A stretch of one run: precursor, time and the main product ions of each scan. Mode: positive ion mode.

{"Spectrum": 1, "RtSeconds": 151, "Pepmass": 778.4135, "data": [[778.4122,1000],[454.2235,893],[511.2469,417],[155.0534,280],[357.1662,275],[455.2266,226],[127.0546,158],[187.0835,148],[422.2327,137],[394.2365,126]]}

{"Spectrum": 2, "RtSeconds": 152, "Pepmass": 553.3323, "data": [[244.1106,1000],[211.1225,251],[147.0474,233],[183.1246,175],[245.1138,149],[553.3314,79],[227.0828,70],[70.0227,65],[130.0184,47],[169.1073,45]]}

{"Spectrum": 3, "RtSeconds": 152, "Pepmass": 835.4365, "data": [[835.4352,1000],[511.2478,573],[568.2709,259],[155.0533,159],[414.1910,158],[512.2502,141],[553.2964,140],[244.1108,122],[422.2321,91],[127.0546,88]]}

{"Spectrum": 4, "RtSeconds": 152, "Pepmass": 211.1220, "data": [[154.0454,1000],[138.0972,468],[211.1221,337],[70.0226,303],[183.1239,272],[86.0575,213],[98.0230,206],[153.0372,156],[155.1262,153],[114.0572,118]]}

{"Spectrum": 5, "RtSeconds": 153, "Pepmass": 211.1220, "data": [[154.0453,1000],[138.0972,522],[211.1222,405],[70.0227,381],[183.1246,285],[86.0572,212],[98.0230,199],[114.0572,160],[155.1261,159],[153.0376,154]]}

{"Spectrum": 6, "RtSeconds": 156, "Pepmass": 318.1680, "data": [[188.0463,1000],[86.0574,428],[146.0309,425],[144.0512,166],[159.0640,118],[189.0502,100],[157.1056,88],[205.0752,81],[118.0312,71],[120.0480,67]]}

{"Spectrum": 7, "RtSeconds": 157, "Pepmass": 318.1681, "data": [[188.0467,1000],[86.0574,657],[146.0310,475],[144.0513,171],[157.1054,148],[159.0640,144],[120.0479,117],[129.0706,103],[189.0509,93],[130.0339,81]]}

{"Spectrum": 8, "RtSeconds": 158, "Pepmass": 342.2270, "data": [[229.1345,1000],[70.0225,307],[86.0572,198],[183.1244,172],[230.1378,101]]}

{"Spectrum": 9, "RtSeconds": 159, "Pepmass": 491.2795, "data": [[263.1220,1000],[279.1184,711],[120.0476,582],[288.1403,519],[183.1245,486],[279.1547,381],[211.1224,334],[197.1052,315],[171.0503,297],[70.0228,240]]}

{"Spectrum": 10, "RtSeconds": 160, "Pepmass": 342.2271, "data": [[229.1346,1000],[70.0227,531],[183.1243,521],[86.0574,316],[230.1375,117],[211.1221,64],[187.1201,57],[120.0477,55],[110.0366,48],[184.1275,47]]}

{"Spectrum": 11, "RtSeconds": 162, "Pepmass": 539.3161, "data": [[155.0535,1000],[127.0546,599],[215.1178,593],[427.2480,455],[183.1244,368],[272.1445,320],[211.1226,276],[70.0227,174],[539.3163,155],[330.1898,153]]}

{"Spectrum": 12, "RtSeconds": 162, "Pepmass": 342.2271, "data": [[183.1244,1000],[229.1346,910],[86.0575,856],[70.0228,771],[110.0365,153],[129.0707,129],[120.0474,122],[211.1217,114],[185.1406,107],[84.0411,103]]}

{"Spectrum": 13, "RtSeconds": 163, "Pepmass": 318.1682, "data": [[159.0640,1000],[132.0495,501],[188.0464,356],[144.0511,355],[170.0339,221],[130.0335,206],[86.0573,184],[146.0308,167],[142.0354,134],[160.0673,105]]}

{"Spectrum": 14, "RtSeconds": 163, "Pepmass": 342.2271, "data": [[229.1346,1000],[70.0225,362],[86.0574,300],[183.1246,275],[230.1378,106],[110.0365,66],[120.0476,60],[129.0704,56],[84.0411,50],[211.1226,46]]}

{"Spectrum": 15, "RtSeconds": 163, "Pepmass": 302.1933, "data": [[86.0572,1000],[143.0882,683],[120.0478,186],[130.0333,125],[70.0228,100],[129.0712,83],[110.0361,78],[144.0510,75],[84.0409,70],[87.0604,63]]}

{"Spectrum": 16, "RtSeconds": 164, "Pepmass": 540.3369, "data": [[427.2483,1000],[183.1246,640],[211.1224,525],[330.1904,343],[428.2513,284],[70.0227,174],[308.1836,161],[86.0574,149],[126.0227,135],[233.1300,103]]}

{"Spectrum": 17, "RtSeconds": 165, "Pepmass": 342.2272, "data": [[229.1347,1000],[70.0226,385],[183.1244,247],[86.0574,228],[230.1377,106],[185.1396,44],[211.1221,42]]}

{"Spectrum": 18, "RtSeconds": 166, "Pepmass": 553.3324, "data": [[229.1349,1000],[212.0814,424],[553.3326,191],[325.1747,183],[309.1325,181],[440.2438,171],[211.1225,153],[183.1246,149],[230.1381,142],[70.0227,113]]}

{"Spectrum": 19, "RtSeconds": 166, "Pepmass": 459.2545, "data": [[263.1220,1000],[360.1811,612],[169.1071,323],[70.0226,220],[264.1254,211],[197.1051,171],[361.1842,167],[126.0228,94],[98.0232,76],[195.0893,47]]}

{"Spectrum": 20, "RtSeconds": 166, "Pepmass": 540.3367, "data": [[427.2482,1000],[183.1246,599],[211.1224,522],[330.1904,342],[428.2516,296],[308.1832,176],[70.0226,128],[126.0228,122],[86.0573,120],[195.0894,92]]}

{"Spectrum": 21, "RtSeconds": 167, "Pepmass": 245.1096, "data": [[154.0453,1000],[120.0476,533],[159.0638,293],[146.0305,230],[172.0858,202],[153.0374,151],[70.0227,139],[188.0464,133],[132.0493,128],[130.0334,121]]}

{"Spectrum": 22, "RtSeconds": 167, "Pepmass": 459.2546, "data": [[263.1221,1000],[360.1811,565],[169.1071,307],[70.0227,251],[264.1253,203],[197.1050,164],[361.1843,163],[126.0229,103],[98.0232,89],[195.0894,49]]}

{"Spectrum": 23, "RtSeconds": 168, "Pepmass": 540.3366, "data": [[427.2481,1000],[183.1245,637],[211.1223,542],[330.1902,360],[428.2513,307],[308.1831,171],[70.0227,141],[86.0573,137],[126.0226,127],[195.0894,99]]}

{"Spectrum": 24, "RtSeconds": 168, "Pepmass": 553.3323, "data": [[229.1348,1000],[212.0814,447],[183.1246,188],[211.1222,182],[309.1324,178],[325.1742,174],[553.3312,162],[440.2436,155],[230.1378,153],[70.0224,142]]}

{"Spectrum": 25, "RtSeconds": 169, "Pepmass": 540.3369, "data": [[427.2484,1000],[183.1246,619],[211.1225,537],[330.1905,350],[428.2516,300],[308.1836,171],[70.0227,144],[86.0574,129],[126.0227,120],[195.0895,95]]}

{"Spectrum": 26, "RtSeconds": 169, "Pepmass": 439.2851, "data": [[229.1348,1000],[326.1951,596],[183.1245,198],[70.0227,175],[230.1380,157],[327.1980,135],[211.1223,120],[86.0574,102],[126.0228,89],[98.0234,75]]}

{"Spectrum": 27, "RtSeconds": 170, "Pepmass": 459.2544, "data": [[263.1220,1000],[360.1813,563],[169.1071,299],[70.0227,268],[264.1252,203],[197.1050,157],[361.1846,152],[126.0228,104],[98.0233,94],[195.0895,48]]}

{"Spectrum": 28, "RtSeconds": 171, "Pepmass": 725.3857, "data": [[286.1609,1000],[212.0813,642],[497.2673,607],[183.1246,251],[211.1225,229],[498.2699,194],[287.1640,160],[422.2323,154],[309.1419,126],[184.0834,104]]}

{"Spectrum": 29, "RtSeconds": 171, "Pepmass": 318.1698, "data": [[159.0638,1000],[132.0494,527],[144.0508,342],[170.0333,224],[130.0336,173],[120.0475,109],[160.0676,106],[142.0356,97],[129.0702,84],[84.0411,67]]}

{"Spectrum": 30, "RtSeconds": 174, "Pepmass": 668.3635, "data": [[229.1351,1000],[212.0816,548],[440.2442,346],[230.1383,134],[184.0837,127],[201.1010,103],[441.2470,100],[167.0551,89],[343.1867,80],[309.1342,79]]}

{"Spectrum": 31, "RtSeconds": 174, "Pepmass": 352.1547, "data": [[120.0477,1000],[188.0464,438],[130.0333,292],[86.0571,219],[146.0310,206],[129.0704,162],[110.0366,160],[121.0503,95],[84.0413,84],[103.0182,84]]}

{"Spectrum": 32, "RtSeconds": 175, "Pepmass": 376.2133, "data": [[120.0478,1000],[229.1344,456],[70.0226,359],[183.1246,245],[86.0573,240],[263.1220,206],[188.0462,172],[217.1120,143],[132.0497,127],[159.0643,125]]}

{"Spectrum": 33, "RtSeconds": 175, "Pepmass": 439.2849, "data": [[229.1348,1000],[183.1245,634],[211.1222,361],[70.0226,274],[326.1949,240],[230.1378,158],[86.0575,123],[184.1276,86],[120.0477,59],[116.0370,56]]}

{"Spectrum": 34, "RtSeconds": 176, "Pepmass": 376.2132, "data": [[120.0478,1000],[229.1347,488],[70.0227,439],[263.1217,323],[183.1241,268],[188.0466,246],[86.0574,190],[217.1126,163],[146.0305,105],[159.0639,103]]}

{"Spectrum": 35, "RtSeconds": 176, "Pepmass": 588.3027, "data": [[344.1707,1000],[227.0827,657],[199.0848,468],[217.1125,423],[229.0981,322],[70.0226,231],[345.1738,221],[245.1081,203],[263.1219,202],[120.0477,180]]}

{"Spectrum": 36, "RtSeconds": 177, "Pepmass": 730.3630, "data": [[244.1471,1000],[730.3621,711],[217.1127,286],[340.1216,212],[226.1351,182],[245.1501,144],[147.0838,131],[488.2826,120],[129.0703,120],[70.0226,115]]}

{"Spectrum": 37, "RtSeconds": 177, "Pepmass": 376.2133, "data": [[120.0478,1000],[229.1349,429],[263.1217,308],[70.0228,297],[86.0575,227],[159.0639,125],[185.1400,116],[132.0494,112],[121.0512,106],[183.1240,100]]}

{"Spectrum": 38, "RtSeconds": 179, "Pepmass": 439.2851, "data": [[183.1245,1000],[211.1224,706],[229.1347,404],[70.0227,226],[116.0369,197],[86.0573,166],[184.1279,143],[326.1948,133],[212.1257,113],[324.2154,69]]}

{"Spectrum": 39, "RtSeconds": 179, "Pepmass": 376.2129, "data": [[120.0473,1000],[229.1348,671],[159.0636,388],[132.0495,350],[70.0227,305],[170.0341,234],[86.0574,220],[263.1227,177],[187.0625,143],[130.0338,133]]}

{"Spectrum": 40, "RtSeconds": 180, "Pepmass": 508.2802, "data": [[244.1469,1000],[136.0450,894],[337.2115,826],[217.1124,785],[120.0478,553],[183.1245,528],[365.2079,519],[155.0534,491],[229.1347,428],[233.1089,371]]}

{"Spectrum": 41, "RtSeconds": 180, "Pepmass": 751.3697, "data": [[489.2301,1000],[263.1223,820],[751.3690,770],[326.1588,587],[261.1064,533],[233.1091,333],[490.2332,313],[360.1817,297],[197.1055,277],[166.0596,269]]}

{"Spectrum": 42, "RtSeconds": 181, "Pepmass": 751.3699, "data": [[489.2304,1000],[263.1222,906],[751.3694,712],[326.1591,658],[261.1065,628],[233.1090,420],[197.1055,352],[360.1820,325],[166.0597,316],[169.1074,305]]}

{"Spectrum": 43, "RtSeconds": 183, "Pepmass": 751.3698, "data": [[489.2303,1000],[263.1221,935],[751.3690,688],[326.1588,660],[261.1065,627],[233.1090,417],[197.1057,375],[166.0597,339],[360.1816,323],[490.2332,307]]}

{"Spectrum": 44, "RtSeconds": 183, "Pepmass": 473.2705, "data": [[229.1348,1000],[217.1124,328],[70.0226,214],[230.1377,165],[120.0475,142],[183.1244,110],[245.1097,80],[218.1156,66],[167.0547,53],[86.0574,42]]}

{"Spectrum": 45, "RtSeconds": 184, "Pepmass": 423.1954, "data": [[120.0477,1000],[188.0467,560],[129.0703,198],[191.0939,172],[146.0307,149],[159.0641,146],[110.0363,109],[84.0415,99],[189.0496,99],[205.0743,90]]}

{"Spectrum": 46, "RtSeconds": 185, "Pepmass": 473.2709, "data": [[229.1347,1000],[217.1125,368],[70.0226,325],[120.0475,198],[230.1377,171],[183.1247,136],[245.1099,89],[86.0575,82],[263.1223,72],[218.1156,70]]}

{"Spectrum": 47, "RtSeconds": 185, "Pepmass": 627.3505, "data": [[155.0534,1000],[183.1249,918],[337.2124,858],[365.2087,806],[627.3508,749],[484.2883,593],[211.1222,543],[120.0476,526],[512.2825,513],[217.1122,425]]}

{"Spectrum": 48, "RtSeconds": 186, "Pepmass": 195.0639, "data": [[138.0358,1000],[195.0642,249],[110.0364,227],[123.0097,144],[83.0210,52],[109.0049,43]]}

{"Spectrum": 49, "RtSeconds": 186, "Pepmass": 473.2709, "data": [[229.1348,1000],[217.1121,426],[120.0477,358],[70.0226,320],[183.1245,317],[263.1220,189],[86.0574,168],[211.1229,157],[230.1369,140],[197.1050,136]]}

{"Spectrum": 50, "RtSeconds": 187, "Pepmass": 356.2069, "data": [[86.0574,1000],[197.1053,670],[84.0046,320],[110.0366,260],[132.0710,252],[120.0477,204],[129.0704,196],[84.0409,131],[70.0220,130],[170.0343,106]]}

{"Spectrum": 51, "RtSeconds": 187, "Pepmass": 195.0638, "data": [[138.0359,1000],[195.0641,274],[110.0367,225],[123.0099,143],[109.0052,50],[83.0203,46]]}

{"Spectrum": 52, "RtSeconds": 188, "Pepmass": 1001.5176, "data": [[1001.5151,1000],[594.3245,435],[229.1344,382],[530.2952,242],[365.2086,236],[337.2115,177],[772.4039,161],[230.0941,126],[595.3260,118],[773.4099,75]]}

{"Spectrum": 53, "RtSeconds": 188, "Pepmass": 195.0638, "data": [[138.0357,1000],[195.0641,267],[110.0368,255],[123.0100,147],[83.0208,66]]}

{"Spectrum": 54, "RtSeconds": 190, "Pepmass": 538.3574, "data": [[229.1347,1000],[211.1223,667],[183.1246,502],[215.1177,283],[70.0226,186],[169.1076,153],[230.1380,152],[120.0475,151],[197.1051,135],[86.0572,108]]}

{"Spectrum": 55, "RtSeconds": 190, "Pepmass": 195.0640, "data": [[138.0357,1000],[195.0641,266],[110.0365,212],[123.0103,163],[83.0206,67],[139.0384,60],[109.0045,53]]}

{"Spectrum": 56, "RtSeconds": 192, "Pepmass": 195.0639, "data": [[138.0356,1000],[110.0363,280],[195.0642,255],[123.0100,159],[83.0207,60],[109.0040,43],[154.0449,42],[139.0398,41]]}

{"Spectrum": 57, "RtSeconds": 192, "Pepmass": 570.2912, "data": [[263.1221,1000],[360.1809,853],[361.1843,244],[264.1247,210],[473.2708,209],[70.0226,170],[120.0480,118],[217.1125,115],[183.1250,110],[211.1227,99]]}

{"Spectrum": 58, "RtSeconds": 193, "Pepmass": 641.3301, "data": [[183.1247,1000],[120.0476,495],[286.1610,434],[330.2053,256],[211.1223,246],[70.0227,167],[217.1127,156],[245.1096,150],[184.1273,126],[538.2989,126]]}

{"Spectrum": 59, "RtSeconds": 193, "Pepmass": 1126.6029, "data": [[1126.6021,1000],[608.3762,267],[365.2083,236],[337.2122,233],[360.1829,182],[244.1468,119],[609.3759,92],[183.1243,82],[229.1353,73],[519.2177,71]]}

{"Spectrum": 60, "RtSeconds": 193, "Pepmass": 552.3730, "data": [[439.2851,1000],[183.1244,745],[211.1225,658],[342.2274,351],[440.2887,332],[86.0576,188],[70.0226,161],[308.1831,154],[126.0227,149],[120.0476,127]]}

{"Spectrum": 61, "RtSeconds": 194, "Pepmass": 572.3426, "data": [[473.2705,1000],[263.1221,997],[360.1815,834],[169.1073,461],[217.1126,457],[376.2144,403],[474.2743,371],[70.0228,345],[197.1053,331],[245.1102,324]]}

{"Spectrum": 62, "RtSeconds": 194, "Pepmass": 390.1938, "data": [[120.0477,1000],[231.0931,195],[86.0573,191],[186.0667,132],[121.0520,93],[132.0704,84],[110.0369,64],[84.0049,55],[129.0708,53],[197.1049,49]]}

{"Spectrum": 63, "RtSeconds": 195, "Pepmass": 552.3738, "data": [[439.2852,1000],[183.1245,754],[211.1225,621],[342.2279,378],[440.2891,300],[229.1343,217],[70.0228,197],[326.1955,179],[86.0572,173],[308.1837,161]]}

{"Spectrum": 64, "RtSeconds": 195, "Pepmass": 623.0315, "data": [[540.0035,1000],[623.0320,806],[477.9848,342],[558.0148,314],[393.9621,222],[455.9824,212],[475.9897,210],[413.9701,153],[331.9417,131],[415.9654,122]]}

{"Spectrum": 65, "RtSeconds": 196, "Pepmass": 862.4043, "data": [[263.1223,1000],[326.1594,655],[372.1459,360],[169.1072,328],[471.2182,239],[443.2230,198],[197.1055,198],[264.1258,172],[600.2665,140],[327.1616,128]]}

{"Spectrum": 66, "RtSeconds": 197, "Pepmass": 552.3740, "data": [[229.1349,1000],[326.1949,706],[439.2849,397],[183.1245,389],[211.1225,304],[70.0224,195],[342.2271,175],[230.1385,154],[327.1982,136],[440.2879,126]]}

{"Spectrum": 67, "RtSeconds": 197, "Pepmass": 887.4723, "data": [[887.4716,1000],[480.2772,598],[365.2086,563],[337.2122,438],[481.2802,156],[772.4060,141],[261.1061,119],[183.1246,118],[366.2122,105],[233.1090,99]]}

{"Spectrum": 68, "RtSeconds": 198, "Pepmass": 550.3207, "data": [[229.1350,1000],[326.1948,694],[183.1242,362],[439.2846,313],[211.1225,290],[70.0226,209],[327.1985,180],[230.1368,139],[342.2277,139],[86.0572,128]]}

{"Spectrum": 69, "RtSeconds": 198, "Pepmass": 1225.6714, "data": [[1225.6704,1000],[608.3773,249],[365.2082,215],[337.2127,143],[609.3771,81],[217.1128,68],[244.1478,58],[326.1959,56],[471.2198,55],[366.2127,51]]}

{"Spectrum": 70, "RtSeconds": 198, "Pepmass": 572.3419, "data": [[473.2717,1000],[120.0472,834],[459.2164,601],[169.1075,582],[217.1126,539],[70.0227,529],[129.0704,489],[376.2143,457],[197.1057,436],[474.2726,429]]}

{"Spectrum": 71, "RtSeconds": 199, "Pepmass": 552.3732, "data": [[229.1346,1000],[211.1224,497],[183.1245,391],[230.1379,149],[324.2154,97],[70.0226,89],[212.1257,77],[552.3734,72],[184.1276,56],[86.0573,55]]}

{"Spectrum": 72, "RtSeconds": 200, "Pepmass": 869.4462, "data": [[344.1706,1000],[217.1124,333],[227.0825,279],[588.3006,210],[345.1741,182],[379.1885,145],[498.2685,107],[526.2621,86],[199.0851,83],[245.1088,82]]}

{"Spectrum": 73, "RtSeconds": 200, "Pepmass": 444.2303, "data": [[116.0366,1000],[155.0529,475],[120.0480,395],[183.1246,366],[70.0225,357],[261.1060,315],[136.0445,300],[337.2111,252],[233.1099,244],[217.1122,225]]}

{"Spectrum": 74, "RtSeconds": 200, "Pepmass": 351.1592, "data": [[130.0335,1000],[144.0509,562],[176.0815,426],[186.0668,352],[146.0309,248],[132.0491,234],[156.0523,208],[188.0459,145],[158.0671,138],[174.0646,123]]}

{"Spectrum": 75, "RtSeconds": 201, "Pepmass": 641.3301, "data": [[229.1347,1000],[266.0970,229],[183.1243,189],[385.1782,133],[70.0226,130],[230.1382,129],[217.1127,104],[298.1623,83],[211.1223,76],[120.0478,57]]}

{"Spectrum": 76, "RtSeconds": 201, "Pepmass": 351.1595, "data": [[130.0334,1000],[146.0303,784],[144.0512,729],[186.0662,387],[188.0459,368],[176.0816,332],[120.0474,301],[132.0499,242],[156.0521,203],[118.0319,196]]}

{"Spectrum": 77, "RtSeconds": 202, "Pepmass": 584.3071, "data": [[229.1349,1000],[120.0475,351],[183.1241,260],[230.1382,154],[376.2137,127],[70.0226,124],[211.1225,114],[181.0721,105],[217.1121,99],[473.2707,87]]}

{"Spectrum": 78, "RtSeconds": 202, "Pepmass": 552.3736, "data": [[229.1347,1000],[211.1224,488],[183.1245,439],[230.1378,152],[70.0226,135],[324.2155,86],[86.0574,83],[212.1258,77],[552.3724,63],[184.1278,59]]}

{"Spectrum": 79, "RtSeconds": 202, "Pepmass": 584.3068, "data": [[229.1346,1000],[120.0477,402],[183.1243,392],[211.1225,183],[217.1126,171],[70.0227,166],[245.1099,150],[230.1380,150],[376.2136,146],[181.0724,112]]}

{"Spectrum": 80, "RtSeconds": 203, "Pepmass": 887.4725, "data": [[887.4702,1000],[480.2769,629],[365.2086,592],[337.2121,439],[229.1346,170],[627.3487,156],[383.2204,152],[183.1244,147],[481.2807,145],[772.4044,140]]}

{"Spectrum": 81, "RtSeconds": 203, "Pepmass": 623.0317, "data": [[540.0037,1000],[623.0317,847],[477.9847,400],[229.1347,347],[558.0147,309],[475.9886,244],[393.9624,243],[455.9828,214],[413.9698,162],[415.9648,135]]}

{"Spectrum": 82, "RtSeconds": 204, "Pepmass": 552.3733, "data": [[229.1346,1000],[211.1225,486],[183.1245,425],[70.0225,159],[230.1381,132],[86.0575,99],[324.2152,75],[212.1254,75],[552.3722,57],[184.1271,53]]}

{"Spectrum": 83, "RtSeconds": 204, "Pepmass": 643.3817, "data": [[183.1246,1000],[342.2272,801],[211.1224,739],[155.0532,562],[127.0546,282],[284.1240,234],[229.1350,189],[343.2295,184],[245.1676,169],[217.1121,157]]}

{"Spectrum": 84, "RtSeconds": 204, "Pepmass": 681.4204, "data": [[229.1348,1000],[183.1246,255],[243.1150,201],[340.1753,197],[211.1225,146],[215.1169,143],[230.1376,127],[439.2842,111],[70.0228,86],[322.1641,75]]}

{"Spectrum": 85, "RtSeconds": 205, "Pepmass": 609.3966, "data": [[229.1349,1000],[183.1246,311],[268.1490,297],[70.0226,123],[230.1372,120],[211.1221,115],[120.0475,92],[143.0883,85],[129.0709,81],[171.0865,75]]}

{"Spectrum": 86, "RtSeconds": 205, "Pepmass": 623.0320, "data": [[540.0034,1000],[623.0317,779],[477.9843,395],[558.0146,332],[229.1345,270],[393.9619,238],[455.9810,215],[475.9886,203],[413.9685,152],[415.9647,135]]}

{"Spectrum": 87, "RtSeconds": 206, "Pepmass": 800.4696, "data": [[229.1347,1000],[362.1721,720],[249.0805,488],[572.3169,407],[360.1815,301],[800.4669,281],[459.2294,266],[439.2845,252],[183.1246,216],[544.3218,207]]}

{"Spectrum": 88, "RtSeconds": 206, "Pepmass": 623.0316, "data": [[540.0035,1000],[623.0323,777],[477.9843,390],[558.0149,297],[393.9625,239],[475.9890,220],[455.9819,191],[415.9654,146],[331.9425,127],[413.9694,126]]}

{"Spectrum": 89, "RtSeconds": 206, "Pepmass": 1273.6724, "data": [[1273.6702,1000],[608.3772,310],[365.2081,208],[337.2114,175],[609.3757,96],[217.1125,73],[244.1471,62],[852.5065,49],[399.1946,46],[454.2978,46]]}

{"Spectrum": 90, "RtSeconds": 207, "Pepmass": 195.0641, "data": [[138.0358,1000],[110.0362,266],[195.0642,251],[123.0100,161],[83.0203,68],[109.0048,46],[139.0391,41]]}

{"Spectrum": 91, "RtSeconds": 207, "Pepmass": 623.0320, "data": [[540.0033,1000],[623.0317,787],[477.9845,399],[558.0145,347],[393.9619,237],[475.9882,220],[455.9818,198],[413.9690,159],[415.9640,152],[331.9416,123]]}

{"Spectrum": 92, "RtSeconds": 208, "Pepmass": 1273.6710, "data": [[1273.6702,1000],[608.3753,316],[365.2094,238],[337.2118,194],[609.3416,113],[609.3748,108],[233.1098,103],[217.1120,90],[244.1478,86],[376.1762,70]]}

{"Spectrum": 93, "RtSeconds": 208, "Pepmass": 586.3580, "data": [[263.1224,1000],[183.1249,708],[211.1224,556],[229.1348,454],[70.0228,311],[120.0476,275],[86.0571,264],[264.1260,253],[129.0708,190],[217.1136,126]]}

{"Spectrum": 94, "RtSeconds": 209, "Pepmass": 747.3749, "data": [[233.1090,1000],[261.1061,434],[376.1769,217],[234.1122,164],[469.2388,113],[279.1187,104],[70.0227,99],[86.0573,96],[372.1820,87],[116.0370,77]]}

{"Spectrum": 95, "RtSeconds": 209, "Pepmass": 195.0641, "data": [[138.0356,1000],[195.0639,263],[110.0364,252],[123.0102,150],[83.0207,71],[109.0043,47]]}

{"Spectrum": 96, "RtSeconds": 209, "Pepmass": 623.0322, "data": [[540.0035,1000],[623.0314,804],[477.9843,354],[558.0157,306],[393.9628,230],[475.9887,215],[455.9816,188],[413.9695,170],[331.9418,133],[415.9646,131]]}

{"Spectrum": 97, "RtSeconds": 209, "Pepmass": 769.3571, "data": [[769.3563,1000],[229.1347,487],[211.1221,253],[183.1249,235],[263.1216,208],[129.0703,158],[136.0447,140],[360.1806,137],[86.0571,133],[425.2339,131]]}

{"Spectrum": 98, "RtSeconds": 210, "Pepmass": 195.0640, "data": [[138.0358,1000],[110.0366,309],[195.0643,282],[123.0102,177],[83.0203,96],[109.0044,54]]}

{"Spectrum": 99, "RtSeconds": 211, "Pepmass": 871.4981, "data": [[441.3011,1000],[183.1244,847],[211.1225,800],[871.4943,644],[229.1353,473],[217.1120,458],[324.2163,428],[266.0969,296],[641.3264,289],[442.3036,271]]}

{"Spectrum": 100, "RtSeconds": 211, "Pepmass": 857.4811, "data": [[183.1245,1000],[211.1233,993],[441.3001,846],[229.1354,709],[129.0708,673],[857.4755,584],[136.0443,502],[217.1129,438],[86.0572,433],[427.2494,423]]}

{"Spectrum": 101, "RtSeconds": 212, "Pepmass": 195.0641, "data": [[138.0357,1000],[110.0366,282],[195.0643,244],[123.0100,163],[83.0206,98],[109.0048,45]]}

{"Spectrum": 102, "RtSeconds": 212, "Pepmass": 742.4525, "data": [[229.1343,1000],[211.1227,943],[183.1253,896],[155.0540,539],[120.0481,512],[441.3008,370],[86.0570,346],[129.0711,313],[324.2158,312],[217.1117,261]]}

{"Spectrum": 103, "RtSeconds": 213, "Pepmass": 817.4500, "data": [[491.2812,1000],[817.4484,797],[631.3446,607],[197.1060,529],[560.3057,525],[295.1511,418],[360.1816,343],[183.1245,340],[187.0835,311],[136.0450,268]]}

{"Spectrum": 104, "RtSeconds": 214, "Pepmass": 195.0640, "data": [[138.0355,1000],[110.0364,259],[195.0645,233],[123.0104,143],[83.0207,79]]}

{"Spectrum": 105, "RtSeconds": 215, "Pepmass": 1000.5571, "data": [[1000.5555,1000],[593.3640,529],[365.2077,323],[337.2119,270],[229.1344,190],[594.3675,152],[772.4062,144],[773.4084,96],[183.1243,83],[740.4380,72]]}

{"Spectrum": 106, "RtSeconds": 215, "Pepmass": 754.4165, "data": [[183.1246,1000],[385.1787,532],[413.1740,432],[266.0968,416],[342.2278,408],[211.1223,389],[510.2308,148],[217.1134,142],[386.1811,136],[184.1271,125]]}

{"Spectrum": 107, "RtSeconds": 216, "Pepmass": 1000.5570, "data": [[1000.5568,1000],[593.3654,448],[365.2069,309],[229.1337,280],[337.2114,264],[772.4059,168],[594.3665,124],[183.1242,91],[740.4363,89],[261.1038,81]]}

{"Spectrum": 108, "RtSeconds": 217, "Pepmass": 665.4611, "data": [[211.1224,1000],[183.1245,867],[342.2271,797],[129.0704,266],[665.4589,246],[229.1350,213],[324.2156,165],[343.2300,159],[86.0574,156],[70.0222,153]]}

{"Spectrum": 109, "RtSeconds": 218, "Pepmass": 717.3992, "data": [[229.1353,1000],[244.1470,834],[217.1120,449],[488.2821,344],[183.1251,279],[120.0482,260],[129.0717,256],[717.4016,232],[245.1110,216],[263.1209,215]]}

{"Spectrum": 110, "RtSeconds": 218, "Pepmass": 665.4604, "data": [[211.1226,1000],[183.1242,973],[342.2270,568],[229.1340,481],[129.0709,396],[136.0448,269],[86.0570,240],[70.0229,226],[110.0364,202],[665.4630,197]]}

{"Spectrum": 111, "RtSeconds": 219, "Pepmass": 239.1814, "data": [[98.9388,1000],[116.9527,475],[134.9652,225],[81.0301,115],[147.0874,72],[93.0329,72],[91.0149,68],[110.0374,61],[109.0662,57],[123.0484,54]]}

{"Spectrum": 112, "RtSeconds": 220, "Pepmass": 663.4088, "data": [[229.1347,1000],[322.1634,278],[183.1245,199],[230.1379,141],[70.0226,121],[239.1207,61],[323.1669,59],[211.1228,58],[407.2574,40]]}

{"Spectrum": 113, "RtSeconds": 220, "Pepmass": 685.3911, "data": [[685.3908,1000],[572.3038,281],[573.3066,94],[229.1347,71],[475.2481,45],[461.2674,41],[429.2421,40],[183.1247,24],[230.1386,17],[129.0705,17]]}

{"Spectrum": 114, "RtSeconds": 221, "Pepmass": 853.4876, "data": [[183.1246,1000],[413.1740,730],[385.1771,603],[211.1217,498],[229.1349,434],[595.3253,334],[623.3177,315],[266.0962,312],[441.3013,289],[510.2321,244]]}

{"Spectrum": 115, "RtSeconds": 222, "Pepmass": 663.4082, "data": [[229.1346,1000],[322.1628,256],[183.1245,216],[70.0225,139],[230.1378,133],[129.0697,80],[211.1234,72],[239.1194,60],[136.0438,55],[323.1664,53]]}

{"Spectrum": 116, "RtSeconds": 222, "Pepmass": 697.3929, "data": [[183.1242,1000],[211.1222,680],[469.2399,308],[326.1940,257],[372.1814,198],[229.1343,177],[86.0573,162],[184.1283,126],[470.2423,117],[70.0229,115]]}

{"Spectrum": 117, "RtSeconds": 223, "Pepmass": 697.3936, "data": [[183.1239,1000],[211.1223,487],[229.1342,284],[86.0569,267],[70.0228,238],[326.1930,182],[469.2411,178],[129.0701,136],[372.1806,133],[120.0478,124]]}

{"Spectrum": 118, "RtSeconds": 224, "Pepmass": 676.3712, "data": [[229.1347,1000],[273.1439,611],[301.1408,539],[448.2157,405],[120.0478,357],[176.0816,266],[676.3751,193],[86.0578,186],[129.0699,176],[70.0227,170]]}

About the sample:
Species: Paenibacillus
Instrument: impact HD
Preparation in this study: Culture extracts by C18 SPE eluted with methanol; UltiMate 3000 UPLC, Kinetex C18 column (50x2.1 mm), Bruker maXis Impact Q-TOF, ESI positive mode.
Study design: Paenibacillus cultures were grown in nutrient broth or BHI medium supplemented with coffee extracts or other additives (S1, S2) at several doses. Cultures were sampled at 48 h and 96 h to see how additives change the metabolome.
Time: 96 h
Medium: Nutrient Broth
Material: bacterial culture extract
Data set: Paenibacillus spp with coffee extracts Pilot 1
